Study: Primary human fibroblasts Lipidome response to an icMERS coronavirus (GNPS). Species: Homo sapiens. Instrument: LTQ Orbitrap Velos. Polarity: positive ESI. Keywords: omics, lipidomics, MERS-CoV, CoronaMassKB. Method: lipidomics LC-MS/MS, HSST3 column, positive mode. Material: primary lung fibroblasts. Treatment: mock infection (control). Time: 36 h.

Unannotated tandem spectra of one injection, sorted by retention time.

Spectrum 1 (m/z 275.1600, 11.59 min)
107.0909 34
109.0965 25
123.1237 30
135.1404 64
149.1256 77
153.1865 118
161.1257 30
163.1585 81
173.1540 46
175.1668 56
177.1237 37
179.1094 27
187.0705 35
191.0936 100
201.1892 60
205.1076 123
215.2218 92
217.1320 121
218.2513 28
219.0925 235
219.7533 29
229.1765 272
231.1840 73
233.1384 333
239.2402 91
247.2064 143
257.1806 999
258.2062 125

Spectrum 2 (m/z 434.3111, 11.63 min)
127.0512 43
182.1298 51
210.9156 65
237.2722 52
305.2585 54
321.0125 78
322.0080 68
323.0080 326
324.0431 48
324.9138 98
332.2740 87
333.3102 56
350.2060 178
371.2616 45
374.4231 111
375.3321 109
376.2797 321
377.4144 96
378.3670 86
388.3597 125
389.2802 107
390.2401 63
392.3860 82
398.3514 136
399.3126 154
402.3428 141
416.3537 999
417.3946 455

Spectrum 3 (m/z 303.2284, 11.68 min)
109.1293 34
123.1011 28
135.1428 30
149.0653 107
163.1618 47
171.1792 35
179.1309 53
181.1061 92
191.1592 67
201.2006 40
203.1223 121
215.1914 45
217.2418 36
219.1711 53
229.2472 41
233.1028 91
243.2756 53
245.1607 61
247.1279 198
257.2313 132
259.1745 48
261.2362 70
265.1234 45
267.2292 69
271.2251 62
275.2757 59
285.2136 999
286.1457 50

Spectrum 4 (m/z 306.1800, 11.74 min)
137.1429 48
139.0657 46
149.0918 39
163.1642 42
167.2099 35
184.1527 60
222.1449 420
223.1511 755
224.0827 60
227.2799 33
231.0017 148
232.1251 32
243.1585 61
248.1807 67
249.1579 34
250.2193 139
259.2125 60
260.1783 235
261.1507 44
264.2888 94
270.2812 52
271.1215 42
274.2803 56
277.3054 40
278.3468 75
287.2894 170
288.2484 999
289.2877 459

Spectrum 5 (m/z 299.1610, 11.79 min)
137.1667 39
149.1938 76
155.1247 41
163.1303 39
169.1453 181
177.0917 766
186.0869 43
197.1006 93
199.1088 195
207.2110 42
211.1731 79
215.1819 88
221.2418 44
223.1868 47
225.1812 193
229.2650 54
235.1721 64
239.1456 191
241.2226 94
243.1623 179
253.2690 134
255.2607 40
257.2040 116
263.2488 148
267.1795 119
271.1782 268
281.2119 999
282.2830 150

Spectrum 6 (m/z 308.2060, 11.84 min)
119.1367 32
123.1670 79
134.0586 51
140.1474 44
146.0278 95
150.1753 46
152.1920 41
164.1430 41
175.1643 34
176.1463 49
182.1960 54
207.1318 921
210.1837 37
224.1365 584
225.1943 96
234.2176 37
235.1908 61
250.2313 82
252.2893 149
261.3043 33
262.2891 47
272.3307 132
273.2412 69
276.2568 142
277.3239 38
280.3063 74
290.2635 999
291.2890 343

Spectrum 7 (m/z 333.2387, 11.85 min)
123.1099 42
149.0081 61
177.1627 38
193.1951 51
195.1546 40
203.1349 29
205.1952 44
209.1848 28
211.1175 91
221.1770 34
231.1351 31
233.1595 44
245.0444 64
249.2313 30
255.0946 110
257.1017 35
259.1515 47
263.1570 114
273.1652 194
275.1660 77
277.2545 80
287.1862 76
291.2751 45
297.2225 101
301.1952 40
305.1955 50
315.1803 999
316.1472 103

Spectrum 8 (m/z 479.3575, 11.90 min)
123.1187 14
211.1835 22
321.2422 14
323.3426 26
324.2534 19
349.2597 15
365.3422 21
366.2878 56
367.3678 49
378.4428 14
388.3500 21
391.4733 45
392.3199 999
393.0976 35
405.3231 28
406.3525 15
419.2429 87
420.2085 19
421.3040 66
423.2927 22
433.3594 22
435.4419 14
443.4642 26
444.3343 15
447.3986 30
461.2993 227
462.3222 112
470.2080 17

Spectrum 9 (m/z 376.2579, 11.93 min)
127.0733 32
168.1491 40
209.1610 73
292.1753 141
293.1689 763
302.1342 310
306.1712 320
315.2559 66
316.2103 69
317.2795 38
319.1789 34
320.1942 36
330.3156 37
332.0738 51
334.3101 41
341.1583 86
344.3512 42
357.3089 172
358.2504 999
359.1765 169

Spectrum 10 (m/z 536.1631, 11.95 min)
147.0652 41
149.0445 527
167.0549 136
221.0837 110
223.0629 105
225.0422 39
239.0942 70
281.0503 695
283.0295 13
297.0817 21
299.0609 999
326.9645 62
341.0166 95
344.9754 221
355.0685 23
359.0274 149
415.0353 473
423.3238 14
452.2885 12
503.1052 29

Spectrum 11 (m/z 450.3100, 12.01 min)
298.9865 24
338.2750 69
348.3025 61
349.2680 29
362.2224 28
366.3430 73
374.7138 41
376.3035 40
377.3487 82
387.3562 27
390.3218 114
392.3025 999
393.1896 49
394.2731 46
404.4063 26
405.1878 68
409.2982 48
414.2599 32
415.3687 53
418.2921 102
421.0799 30
422.3823 38
427.3312 27
431.3294 70
432.3234 484
433.2355 168
434.2029 24
441.4291 159

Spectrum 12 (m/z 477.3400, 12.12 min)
102.0969 101
105.0882 17
183.1803 11
192.1370 14
329.2428 14
351.2267 15
364.3935 29
365.4214 53
376.3716 39
386.2050 11
390.2963 999
391.2991 26
401.3676 19
403.3656 18
415.3896 11
417.1695 82
418.3150 13
419.3491 50
421.3663 19
431.3639 13
432.5059 11
433.4218 12
441.4683 18
445.2871 35
458.4623 17
459.3897 223
460.3730 122
468.8864 263

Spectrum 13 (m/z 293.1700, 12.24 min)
109.0417 513
123.1188 71
127.0573 370
131.1076 37
137.0913 53
148.9960 270
151.0526 47
165.1813 63
167.0498 73
177.1167 44
179.1664 50
181.1042 37
195.0941 33
205.1436 33
209.1914 76
217.1738 54
219.1474 80
221.1832 34
223.1417 38
233.2290 132
235.1247 92
237.0912 263
247.1460 85
249.1931 75
251.2274 77
257.2526 132
265.2244 63
275.1626 999

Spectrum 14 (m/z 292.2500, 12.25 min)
83.0541 92
95.0949 47
109.0995 62
111.1191 44
113.0585 348
131.0373 999
137.1599 24
149.1956 35
151.1820 74
152.1761 33
165.1835 37
169.1255 226
170.1594 268
171.2017 32
191.1974 57
192.1617 30
221.2708 29
232.2152 41
233.2574 36
234.2541 27
236.1674 102
246.2514 27
247.2663 34
250.2925 50
260.1417 39
264.2737 25
274.2274 441
275.1649 123

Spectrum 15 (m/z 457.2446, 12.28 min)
102.0910 999
120.0568 264
123.0413 426
123.1164 565
137.0575 282
149.0590 747
156.1381 303
181.0824 365
183.0628 365
195.0981 373
197.1151 251
248.1825 227
254.1089 230
255.1161 358
267.1931 332
289.6801 242
299.1717 227
325.1618 621
325.2336 610
333.6861 236
351.1994 291
355.2069 299
357.2626 408
372.1671 462
377.4197 259
397.2594 346
411.2874 801
457.2390 668

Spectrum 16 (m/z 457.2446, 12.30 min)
179.1569 66
251.1502 79
255.0689 108
295.2160 124
297.2021 77
325.2531 175
335.0887 191
353.2827 66
355.2849 80
357.0490 142
367.4068 67
369.2176 165
373.3741 132
383.2971 154
394.3569 61
397.2213 522
398.3600 81
399.3305 239
401.4120 161
411.3387 163
412.3753 110
413.3274 90
421.3385 206
422.4094 65
425.2555 274
429.3791 62
439.3282 999
440.2692 428

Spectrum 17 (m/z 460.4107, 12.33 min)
140.0815 95
209.1474 15
321.2801 282
322.0446 11
347.3421 79
348.2833 999
348.9854 48
404.2128 28
442.3025 28
443.3389 28

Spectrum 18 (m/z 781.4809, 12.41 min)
296.2368 88
389.3434 98
390.3029 100
393.2733 101
455.3360 91
479.3123 140
597.3956 96
629.3362 95
639.4525 117
651.4386 132
667.5746 93
669.4401 137
679.4032 171
687.2894 91
692.6575 113
705.5204 216
707.3972 114
720.9634 135
721.6265 266
723.0312 244
723.7426 245
735.3314 94
745.4319 179
746.3796 174
749.5175 148
763.6023 999
764.5763 556
772.5221 135

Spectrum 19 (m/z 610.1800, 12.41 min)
149.0444 112
167.0547 28
221.0835 211
225.0425 15
227.1996 25
239.0940 118
266.9975 24
281.0501 107
285.0085 151
299.0606 163
344.9746 28
355.0688 999
371.0989 14
373.0788 18
400.9834 83
415.0350 101
418.9937 54
489.0541 31

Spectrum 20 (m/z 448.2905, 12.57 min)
97.0647 62
106.8771 46
111.1379 34
115.0747 81
123.0794 41
125.9564 43
140.1428 999
207.1006 46
229.7486 39
238.8346 38
266.1738 32
280.2003 134
306.1784 160
308.1946 90
309.2763 105
336.2850 135
342.2574 34
364.2577 539
373.7564 31
374.2391 38
390.2379 256
420.3815 84

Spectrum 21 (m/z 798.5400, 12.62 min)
90.0628 93
117.0908 41
121.0645 182
122.0678 59
131.0699 116
133.0855 999
134.0888 266
135.0896 58
147.0799 151
148.0835 62
149.0953 55
165.0906 169
166.0939 75
167.1059 32
175.0960 60
177.1117 206
178.1149 76
191.1061 45
209.1167 51
227.1996 88
233.1894 336
234.1926 268
235.1956 92
259.2050 52
260.2083 40
277.2156 430
278.2187 395
279.2218 189

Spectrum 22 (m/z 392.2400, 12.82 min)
224.1140 6
290.1825 6
306.1803 155
307.1482 6
307.1838 470
308.1528 10
308.1862 541
309.1714 17
363.2484 8
364.2495 17
374.2437 22
392.2437 999

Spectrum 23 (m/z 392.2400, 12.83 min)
223.0977 29
224.0905 36
289.1854 22
290.1626 19
306.1782 292
307.1772 999
308.1635 629
309.1623 103
363.2737 57
364.2850 29
373.2644 17
374.2605 175
392.2431 68

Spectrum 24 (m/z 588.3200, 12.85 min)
105.0695 17
107.0489 48
108.0522 22
133.0643 142
134.0677 71
135.0799 999
136.0833 561
137.0864 80
147.0799 10
162.1122 15
173.0955 102
174.0989 74
175.1019 15
191.1061 38
192.1094 35
285.1475 184
286.1510 303
287.1537 167
325.1788 153
326.1822 303
327.1849 244
420.2239 30
421.2265 54
459.2428 17
570.2986 11
571.2946 523

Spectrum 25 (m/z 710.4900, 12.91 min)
90.0628 147
117.0908 38
121.0645 200
122.0673 75
131.0696 70
133.0853 999
134.0886 297
135.0894 83
147.0796 125
148.0836 68
149.0959 57
165.0904 189
166.0943 77
177.1115 215
178.1149 88
191.1050 58
193.1232 34
209.1169 46
210.1203 42
233.1892 281
234.1920 241
235.1958 108
259.2052 36
260.2066 42
277.2155 382
278.2184 499
279.2209 199
321.2390 32

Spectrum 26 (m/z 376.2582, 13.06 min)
157.1106 31
196.1584 47
204.2579 36
209.1829 100
210.1584 42
246.2257 37
257.2829 37
276.2782 31
278.2296 31
292.3224 160
293.2458 540
299.2559 36
302.2222 339
313.2689 47
318.2219 55
320.3274 71
330.2380 32
331.2744 54
332.3986 41
334.3535 57
340.2769 68
341.2721 145
344.3138 59
348.3765 40
357.3026 113
358.3022 999
359.2038 378
367.6952 58

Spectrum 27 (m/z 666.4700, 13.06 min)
90.0628 165
121.0642 200
122.0678 67
131.0699 67
133.0854 999
134.0887 302
135.0895 88
147.0806 95
165.0901 159
166.0936 100
177.1115 230
178.1148 95
209.1167 74
233.1893 275
234.1920 251
235.1959 93
277.2154 400
278.2183 461
279.2217 270
479.3127 57
480.3156 217
498.3243 200
508.3126 66
563.3668 97
564.3718 683
581.3781 85
582.3817 597
648.4290 122

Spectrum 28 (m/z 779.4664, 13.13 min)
277.3044 181
309.2691 158
388.3312 133
397.2987 172
443.3538 115
453.3755 141
593.1675 161
594.6514 205
616.7983 186
641.4339 117
649.4564 176
659.4010 128
681.6655 157
691.5585 190
694.4631 116
703.3190 161
705.5602 125
707.4326 111
717.6243 150
719.3025 271
721.4871 341
726.8586 144
735.5409 236
743.3091 132
747.5668 253
761.5135 999
762.5013 539
770.4863 120

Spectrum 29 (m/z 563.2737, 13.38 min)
295.2472 44
363.2982 78
424.4457 61
433.3295 74
449.1602 62
450.3945 125
451.4230 121
459.3892 54
461.3430 49
475.5107 87
481.3965 53
482.3297 55
486.0667 49
487.4527 65
501.5746 54
503.4327 144
505.4648 339
517.4567 54
518.4977 101
527.4342 250
531.5535 123
533.4885 71
534.6496 74
544.4182 151
545.4845 999
546.4764 135
554.1017 269
555.1539 73

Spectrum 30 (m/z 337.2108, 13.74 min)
123.0891 34
125.1473 39
149.0606 32
151.1065 63
163.1985 30
179.0812 28
181.1272 33
191.1708 80
193.2084 40
195.1170 56
205.1517 28
209.1031 77
215.1214 32
223.1593 30
249.2349 49
251.1715 48
263.1832 34
273.2995 29
277.1810 71
279.1117 60
281.1403 198
283.2696 66
291.2764 78
301.2542 274
305.2567 44
309.2079 125
319.2446 999
320.2343 43

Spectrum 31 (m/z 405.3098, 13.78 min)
151.1176 13
153.1235 12
155.0713 45
169.1171 222
170.1310 999
247.1746 10
279.1845 27
303.2137 14
330.3148 19
331.3168 21
345.0976 17
347.2779 16
348.2731 22
349.2550 12
359.3911 10
369.3271 19
370.2580 11
373.3392 10
386.4435 15
387.3385 124
388.2289 28

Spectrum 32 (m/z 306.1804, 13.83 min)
91.1131 13
165.1552 29
166.1580 15
177.2174 13
180.1717 18
183.1477 285
184.1786 163
190.1878 17
213.1305 81
222.1430 548
223.1609 999
224.2398 14
234.2615 18
235.2393 21
236.1042 12
246.2463 14
249.2807 30
250.2656 81
252.2697 13
260.2717 25
262.0646 19
263.2130 14
264.2132 23
271.2937 13
278.2629 83
279.2202 12
287.3470 117
289.2465 88

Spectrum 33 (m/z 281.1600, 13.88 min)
111.1012 27
123.0801 50
139.1460 23
149.0280 111
150.0419 99
151.0429 162
163.1404 27
165.1673 36
169.2212 23
175.2190 27
179.1172 39
181.1873 24
197.1076 22
205.1173 251
206.1161 369
207.0891 937
211.2189 27
221.2297 51
223.2518 56
225.1513 58
235.1454 85
239.2214 32
245.2365 193
249.2165 29
253.1968 23
262.2399 44
263.2465 999
264.2769 45

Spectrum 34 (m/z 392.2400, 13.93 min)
225.1111 6
290.1833 6
306.1804 133
307.1836 444
308.1859 565
309.1705 21
364.2483 20
374.2421 20
392.2436 999

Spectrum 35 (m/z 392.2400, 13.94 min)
223.0977 25
224.0660 29
289.1797 25
290.1410 15
306.1893 283
307.1609 999
308.1416 496
309.1132 65
363.2689 54
364.2492 26
373.2477 15
374.2382 87

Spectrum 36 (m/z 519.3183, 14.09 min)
100.0755 22
102.0911 10
123.1164 8
124.1118 9
136.0520 96
162.0757 7
170.1534 11
182.1535 10
184.1691 30
202.1068 9
218.1301 17
302.1956 18
356.2300 5
379.1985 36
383.2530 39
419.2296 235
425.3001 8
453.3312 22
456.3181 49
463.2554 7
483.3415 121
519.3184 999

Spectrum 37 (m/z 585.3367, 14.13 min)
102.0912 11
103.0388 14
115.0387 30
123.1165 354
125.0958 10
133.0493 11
159.0648 47
162.0758 13
176.0914 50
202.1069 112
216.1225 999
227.2002 34
242.1379 50
255.1581 16
298.2010 31
324.2163 129
331.1854 52
371.2166 706
397.2325 37
416.2262 25
453.2949 13
538.3371 30
585.3374 351

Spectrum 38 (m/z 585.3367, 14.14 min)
123.0406 13
159.0127 29
202.0485 11
216.0730 525
227.1432 24
242.1187 15
255.1169 14
298.1745 68
324.2194 19
331.1995 44
371.1998 999
371.8602 48
397.2682 31
416.2232 28
453.3075 50
538.3680 107
567.3715 53
568.3686 55

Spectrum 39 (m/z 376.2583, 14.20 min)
111.0247 23
123.0485 53
157.0720 31
210.2422 24
220.1815 29
247.2352 24
261.1565 40
262.2417 25
286.2357 28
292.2194 88
293.1702 364
299.1582 25
301.2513 26
302.2013 228
303.1687 38
316.1584 97
317.2287 29
318.3061 68
320.2692 82
330.3471 59
331.2029 32
340.3397 112
341.2173 117
344.3207 57
348.2543 35
357.2497 97
358.2713 999
359.2910 314

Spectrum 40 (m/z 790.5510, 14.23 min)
133.0855 120
177.1118 22
227.2000 999
271.2259 12
605.5483 47

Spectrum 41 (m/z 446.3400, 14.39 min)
90.0626 69
121.0646 268
122.0677 134
133.0854 440
134.0889 263
135.0894 71
165.0905 303
166.0939 279
167.0965 65
177.1118 106
209.1169 132
210.1205 119
211.1231 101
220.1310 38
227.2009 107
228.1299 41
233.1896 63
234.1934 60
235.1959 48
277.2161 77
278.2188 156
279.2217 174
315.1787 161
316.1825 615
317.1848 999
360.0282 35
389.2066 34
429.3102 276

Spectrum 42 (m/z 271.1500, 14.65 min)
87.0764 12
89.0922 277
121.0582 108
133.0963 278
147.0701 23
163.1737 20
165.1310 999
167.1823 13
177.1436 363
183.1216 157
191.1933 10
209.0909 461
209.7770 42
215.2206 18
225.2774 11
227.1226 100
229.1593 13
235.2177 11
243.2625 12
253.1770 105

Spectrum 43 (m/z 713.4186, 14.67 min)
102.0912 15
115.0387 19
123.1166 141
159.0649 66
166.1586 32
176.0914 20
202.1071 28
216.1226 999
242.1380 66
298.2007 171
324.2162 20
367.2583 10
416.2266 12
499.3004 129
538.3366 13
581.3790 13
713.4211 178

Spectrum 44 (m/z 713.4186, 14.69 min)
159.0397 54
166.1046 12
202.0986 13
216.1570 999
242.1712 37
255.1641 12
298.2306 498
367.3025 26
406.3901 22
416.2745 155
459.3346 36
499.3540 948
500.1011 41
525.4044 28
538.3917 84
581.4656 564
582.3421 11
677.5721 25
678.6226 14
695.6141 26
696.4688 12
704.4355 15

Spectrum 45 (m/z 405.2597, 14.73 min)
155.0742 28
169.1155 68
170.1064 243
261.1984 26
278.1604 30
279.2818 39
283.2778 31
293.1825 38
302.1915 265
303.1488 216
305.2625 32
306.2044 127
307.2196 68
320.2104 134
321.2689 65
331.3384 41
345.2706 48
347.3476 72
348.2452 30
349.1490 342
359.4305 50
369.3405 52
373.3149 40
375.2517 24
386.2707 366
387.2791 999
388.2437 122
396.8267 27

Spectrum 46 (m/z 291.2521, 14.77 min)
89.0894 151
107.0918 10
133.0963 185
135.1134 12
149.1118 20
151.1295 999
167.1622 15
179.0998 27
193.0622 21
203.1758 26
207.1259 23
213.2110 11
217.2509 15
221.2307 19
229.2633 176
235.2513 20
245.2384 57
247.2488 12
255.2421 11
273.2515 713
274.2213 17

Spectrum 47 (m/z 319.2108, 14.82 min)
123.0422 40
135.0225 53
137.0598 212
149.0335 120
151.0694 65
161.1475 28
163.1123 31
165.0425 68
169.1493 35
179.0866 176
189.0670 32
191.2080 60
197.1298 999
203.1524 31
207.0872 160
217.1566 47
219.1769 60
221.2006 33
233.1873 32
249.2133 35
259.2393 40
261.1967 79
263.0866 673
273.2942 78
283.2815 47
291.2451 28
301.2117 788
302.1793 42

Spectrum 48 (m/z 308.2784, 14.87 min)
109.0960 39
121.1349 55
123.0946 52
137.1480 49
138.0323 38
147.1680 40
161.9303 36
168.0206 72
180.1345 43
182.1381 34
183.1345 32
192.1990 41
194.1565 76
203.1141 32
207.0775 266
208.1893 48
224.1552 141
225.2156 39
232.2946 51
249.1984 54
250.2794 76
252.3094 106
262.2765 49
272.0739 122
278.2989 33
280.2902 82
290.2650 847
291.2880 999

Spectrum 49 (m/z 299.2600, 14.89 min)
99.0294 27
153.1825 42
155.1631 58
167.1548 39
177.1853 33
183.1530 28
197.2079 52
199.0899 144
211.1939 35
213.2690 30
215.1799 54
217.2411 32
225.1244 110
227.2004 31
229.2759 58
237.2091 45
239.1966 136
241.2146 87
243.2452 215
246.2137 51
253.2722 112
256.2493 33
257.2537 175
264.3159 82
267.2839 98
271.3134 602
281.2154 863
282.2549 999

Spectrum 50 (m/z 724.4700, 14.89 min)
103.0387 999
104.0421 167
105.0427 51
117.0903 11
121.0644 74
122.0677 22
131.0700 16
133.0854 52
134.0885 11
147.0647 91
147.0800 47
148.0683 27
148.0834 19
149.0957 16
165.0905 72
166.0940 29
191.0921 15
191.1058 17
209.1165 24
210.1189 11
233.1892 121
234.1925 95
235.1172 34
235.1961 21
236.1203 15
277.2155 132
278.2186 133
279.2217 50

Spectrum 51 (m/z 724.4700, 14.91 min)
175.1013 46
191.0566 88
192.0914 37
209.1459 51
233.1889 80
234.1849 63
235.0999 372
236.1023 204
237.1243 46
255.1662 50
277.2187 334
278.2070 330
279.1634 209
280.1557 104
299.1586 54
303.2104 38
321.2610 168
322.2655 182
323.1818 121
324.1878 53
367.2338 58
412.2092 39
456.3724 39
593.3893 80
594.3790 238
595.4070 118
706.4923 999
707.5355 562
